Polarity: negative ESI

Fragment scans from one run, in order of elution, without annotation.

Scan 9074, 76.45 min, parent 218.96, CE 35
160.89: 1000
161.81: 61

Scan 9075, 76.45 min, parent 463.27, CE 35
208.87: 120
404.84: 195
405.92: 31
445.26: 575
446.46: 289
447.28: 1000
448.26: 333
449.33: 99
461.30: 35
463.37: 51

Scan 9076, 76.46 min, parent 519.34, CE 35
265.02: 148
475.22: 281
476.19: 125
477.20: 74
501.27: 1000
502.27: 425
503.30: 563
504.29: 150
505.23: 48
517.33: 67
519.49: 109

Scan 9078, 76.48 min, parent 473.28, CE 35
205.10: 572
206.12: 89
267.09: 107
443.21: 149
444.20: 47
457.17: 1000
458.21: 609
459.18: 138
473.25: 531

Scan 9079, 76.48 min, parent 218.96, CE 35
160.92: 1000
161.96: 57

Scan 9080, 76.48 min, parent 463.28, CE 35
208.92: 138
403.98: 34
404.83: 182
445.27: 520
446.46: 298
447.24: 1000
448.24: 385
449.31: 117
461.24: 30
463.29: 44

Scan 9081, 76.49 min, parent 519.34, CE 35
265.02: 156
475.22: 315
476.26: 135
477.23: 91
501.30: 1000
502.27: 432
503.25: 625
504.27: 182
505.30: 66
517.24: 86
519.32: 154

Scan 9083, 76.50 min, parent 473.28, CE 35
205.17: 492
206.17: 89
267.30: 117
443.22: 138
457.28: 1000
458.26: 565
459.27: 97
473.29: 550

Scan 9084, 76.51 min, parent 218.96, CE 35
160.85: 1000
161.96: 72
174.99: 43

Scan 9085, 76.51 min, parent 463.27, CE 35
208.98: 102
404.74: 119
445.26: 444
446.26: 162
447.20: 1000
448.17: 361
449.22: 139
463.26: 39

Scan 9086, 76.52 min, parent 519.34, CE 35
265.14: 146
266.10: 62
475.26: 329
476.27: 188
477.36: 74
501.32: 1000
502.29: 428
503.26: 635
504.31: 207
505.29: 73
517.31: 78
519.40: 153

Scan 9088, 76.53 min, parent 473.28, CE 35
205.11: 644
206.07: 112
267.03: 128
401.28: 39
443.17: 137
444.27: 47
457.18: 1000
458.23: 624
459.30: 109
473.28: 586

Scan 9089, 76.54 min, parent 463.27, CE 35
208.94: 118
209.95: 35
404.83: 138
445.20: 566
446.41: 284
447.21: 1000
448.23: 414
449.23: 101
461.29: 44
463.42: 33

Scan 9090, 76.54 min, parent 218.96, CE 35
160.93: 1000
161.96: 54

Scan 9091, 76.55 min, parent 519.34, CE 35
265.05: 141
475.24: 311
476.19: 125
477.27: 92
501.27: 1000
502.24: 413
503.25: 545
504.23: 191
505.40: 63
517.40: 60
519.34: 114

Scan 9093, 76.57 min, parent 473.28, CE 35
205.10: 584
206.11: 83
266.95: 142
443.18: 139
444.19: 63
457.25: 1000
458.23: 662
459.34: 131
473.22: 564

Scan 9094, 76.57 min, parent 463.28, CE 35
208.94: 105
404.81: 122
445.22: 430
446.17: 155
447.18: 1000
448.19: 292
449.24: 100
463.28: 36

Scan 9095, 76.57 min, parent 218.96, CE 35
160.91: 1000
161.99: 58
174.85: 33

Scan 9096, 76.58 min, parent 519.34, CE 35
264.96: 178
265.99: 37
463.22: 59
475.22: 395
476.26: 164
477.27: 87
501.25: 1000
502.27: 442
503.25: 624
504.28: 205
505.21: 58
517.23: 78
519.35: 133

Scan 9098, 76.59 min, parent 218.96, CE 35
160.87: 1000
161.85: 66
174.94: 31

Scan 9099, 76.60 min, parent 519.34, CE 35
265.04: 161
265.99: 37
463.27: 43
475.27: 316
476.28: 135
477.31: 76
501.31: 1000
502.30: 492
503.30: 524
504.29: 180
505.37: 86
517.31: 68
519.44: 83

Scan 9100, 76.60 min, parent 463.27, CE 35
208.90: 147
404.82: 163
445.22: 523
446.43: 260
447.28: 1000
448.29: 386
449.24: 110
461.31: 31
463.38: 40

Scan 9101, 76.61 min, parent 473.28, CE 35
205.09: 602
206.15: 67
267.05: 97
401.19: 35
427.98: 42
443.16: 177
456.29: 35
457.21: 1000
458.17: 680
459.22: 97
473.22: 591

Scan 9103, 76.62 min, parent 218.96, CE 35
160.88: 1000
161.88: 57
174.99: 34

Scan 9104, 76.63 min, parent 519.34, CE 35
265.04: 155
266.01: 47
463.23: 35
475.26: 321
476.28: 143
477.27: 76
501.31: 1000
502.34: 485
503.32: 618
504.27: 203
505.34: 84
517.33: 84
519.29: 132

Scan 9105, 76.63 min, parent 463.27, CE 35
208.88: 111
404.89: 144
445.23: 540
446.42: 282
447.26: 1000
448.23: 401
449.26: 86
461.39: 35
463.24: 34

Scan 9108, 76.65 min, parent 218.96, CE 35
160.88: 1000
161.95: 64
174.93: 34

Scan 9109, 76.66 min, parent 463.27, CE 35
208.95: 123
404.86: 128
445.18: 521
446.17: 167
447.19: 1000
448.17: 371
449.31: 98
463.21: 40

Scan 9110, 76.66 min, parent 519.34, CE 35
265.04: 166
266.02: 35
463.22: 42
475.20: 323
476.25: 133
477.23: 83
501.29: 1000
502.33: 481
503.29: 594
504.23: 201
505.32: 75
517.30: 77
519.36: 146

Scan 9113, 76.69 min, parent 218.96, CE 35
160.85: 1000
161.88: 83
174.94: 31

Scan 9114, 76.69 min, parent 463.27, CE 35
208.92: 128
404.81: 156
445.28: 533
446.26: 185
447.23: 1000
448.18: 397
449.23: 126
463.24: 39

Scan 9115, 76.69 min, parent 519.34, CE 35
265.02: 151
463.21: 39
475.27: 352
476.21: 153
477.28: 72
501.30: 1000
502.26: 446
503.23: 574
504.27: 196
505.36: 66
517.27: 69
519.32: 111

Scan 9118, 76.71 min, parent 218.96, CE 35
160.91: 1000
161.89: 64
174.91: 30

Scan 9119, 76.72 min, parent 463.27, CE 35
208.97: 134
404.83: 158
445.28: 461
446.26: 167
447.24: 1000
448.22: 376
449.30: 100
463.32: 36

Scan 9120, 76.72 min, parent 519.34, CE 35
265.03: 130
266.17: 33
463.33: 37
474.66: 37
475.32: 294
476.28: 127
477.30: 85
501.26: 1000
502.25: 439
503.29: 529
504.29: 181
505.23: 109
517.35: 87
519.44: 94

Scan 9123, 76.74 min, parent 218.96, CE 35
160.84: 1000
161.91: 68

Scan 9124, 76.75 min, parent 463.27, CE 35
208.87: 163
404.82: 187
445.19: 533
446.35: 310
447.22: 1000
448.19: 418
449.25: 121
461.31: 34
463.31: 43

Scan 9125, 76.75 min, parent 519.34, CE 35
264.96: 171
463.38: 34
475.25: 301
476.24: 131
477.20: 81
501.27: 1000
502.31: 403
503.29: 599
504.23: 159
505.30: 63
517.26: 59
519.34: 147

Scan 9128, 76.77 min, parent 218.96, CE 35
160.90: 1000
161.82: 54

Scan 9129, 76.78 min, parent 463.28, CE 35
208.97: 136
404.79: 157
445.24: 476
446.17: 199
447.19: 1000
448.16: 360
449.17: 91
461.20: 31
463.25: 43
